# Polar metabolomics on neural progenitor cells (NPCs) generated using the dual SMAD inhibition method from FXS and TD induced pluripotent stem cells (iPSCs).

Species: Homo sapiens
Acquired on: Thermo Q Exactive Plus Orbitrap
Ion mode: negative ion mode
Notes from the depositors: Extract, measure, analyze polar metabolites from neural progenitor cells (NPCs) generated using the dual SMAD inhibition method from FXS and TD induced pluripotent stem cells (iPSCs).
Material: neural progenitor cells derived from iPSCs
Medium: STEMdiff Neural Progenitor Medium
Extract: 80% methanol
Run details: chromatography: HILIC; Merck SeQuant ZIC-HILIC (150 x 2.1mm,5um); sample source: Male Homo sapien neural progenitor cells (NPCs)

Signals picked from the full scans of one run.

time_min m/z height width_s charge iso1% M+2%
7.15 287.052 2.3e6 13 1 13 2
7.17 135.029 3.1e7 13 1 4 -
7.17 132.055 8.5e6 40 - - -
7.21 89.023 1.0e7 20 - - -
7.33 245.043 6.3e6 9 1 6 2
7.36 378.098 1.6e6 6 1 14 3
7.38 80.915 1.4e6 13 - - -
7.38 78.917 1.2e6 11 - - -
7.45 217.048 3.6e7 14 1 7 35
7.45 208.934 9.7e6 18 - - -
7.45 181.071 7.6e6 13 1 7 -
7.45 210.931 4.1e6 18 - - -
7.45 91.029 2.5e6 10 - - -
7.45 288.909 1.4e6 17 - - -
7.46 285.046 1.5e7 9 1 5 3
7.46 286.912 3.1e6 17 - - -
7.46 363.023 2.4e6 10 1 14 6
7.48 284.049 3.7e6 10 - - -
7.50 96.968 1.1e7 9 - - -
7.50 130.888 9.0e6 11 1 11 37
7.50 92.927 8.9e6 9 - - -
7.50 128.891 7.4e6 11 1 14 -
7.50 94.924 6.1e6 9 - - -
7.50 320.092 1.3e6 7 1 12 5
7.52 165.039 4.2e6 17 - - -
7.53 276.932 1.4e6 14 - - -
7.55 312.908 3.9e6 13 1 22 40
7.55 330.919 3.6e6 14 1 24 42
7.55 232.924 2.7e6 15 - - -
7.55 258.921 2.4e6 12 - - -
7.55 207.067 2.2e6 14 1 7 -
7.57 198.953 3.4e6 11 - - -
7.57 172.957 1.6e6 16 - - -
7.57 252.941 1.3e6 11 - - -
7.59 96.968 1.3e7 7 - - -
7.59 98.965 4.4e6 18 - - -
7.60 280.030 2.7e6 7 1 4 -
7.62 176.055 1.6e8 8 1 7 1
7.62 158.045 4.7e7 8 1 7 -
7.62 89.023 1.7e7 21 - - -
7.62 250.093 4.0e6 8 1 11 -
7.62 290.088 3.1e6 10 1 14 -
7.62 280.104 2.9e6 8 1 9 9
7.62 130.050 2.1e6 8 - - -
7.62 87.007 1.4e6 16 - - -
7.62 234.002 1.2e6 9 1 9 54
7.62 326.065 1.5e6 10 1 15 31
7.64 275.054 2.7e6 10 1 7 38
7.64 91.029 2.4e6 7 - - -
7.64 129.018 2.3e6 20 - - -
7.64 378.098 1.8e6 7 1 14 -
7.65 319.006 5.2e6 7 1 17 38
7.65 283.030 5.1e6 7 1 6 3
7.65 361.007 1.8e6 8 1 14 7
7.65 282.033 1.3e6 7 - - -
7.67 215.032 1.6e8 9 1 6 34
7.67 308.099 1.4e7 5 1 11 2
7.67 234.015 1.5e6 10 - - -
7.67 318.010 1.4e6 7 - - -
7.67 208.985 1.3e6 28 - - -
7.67 364.106 3.5e6 7 1 13 -
7.67 375.102 1.4e6 5 1 13 -
7.69 173.008 2.7e6 28 1 7 -
7.69 191.019 1.9e6 59 - - -
7.69 99.007 1.9e6 43 - - -
7.69 226.012 1.6e6 10 1 5 38
7.71 226.996 2.1e7 10 1 7 35
7.71 128.034 7.0e6 11 - - -
7.71 111.007 1.3e6 28 - - -
7.74 106.040 3.9e7 6 - - -
7.74 89.023 1.8e7 6 1 4 30
7.74 107.035 1.4e7 16 1 4 -
7.74 109.039 9.6e6 17 - - -
7.74 132.055 9.0e6 27 - - -
7.74 136.050 3.6e6 7 - - -
7.74 92.024 3.5e6 7 - - -
7.74 122.035 3.4e6 7 - - -
7.74 121.051 3.1e6 17 - - -
7.74 107.024 2.5e6 6 - - -
7.74 81.044 2.4e6 62 - - -
7.74 86.023 1.3e6 38 - - -
7.81 118.050 8.9e6 11 1 4 -
7.81 74.023 1.4e6 35 - - -
7.81 160.060 1.3e6 20 - - -
7.83 298.114 2.0e6 10 1 12 -
7.84 383.100 2.5e6 10 1 15 3
7.84 664.118 1.6e6 10 1 25 6
7.85 195.050 2.4e7 10 1 6 1
7.88 128.034 5.8e6 8 - - -
7.88 165.039 3.5e6 11 1 4 -
7.88 139.983 1.9e6 13 - - -
7.90 91.029 3.5e6 6 - - -
7.93 367.105 7.4e6 27 1 14 3
7.93 130.061 2.6e6 11 - - -
7.93 154.061 2.4e6 21 1 8 -
7.93 129.018 1.5e6 6 - - -
7.95 171.005 2.9e6 11 - - -
7.95 121.028 2.2e6 33 - - -
7.95 318.096 1.6e6 11 1 9 -
7.97 89.023 1.5e7 34 - - -
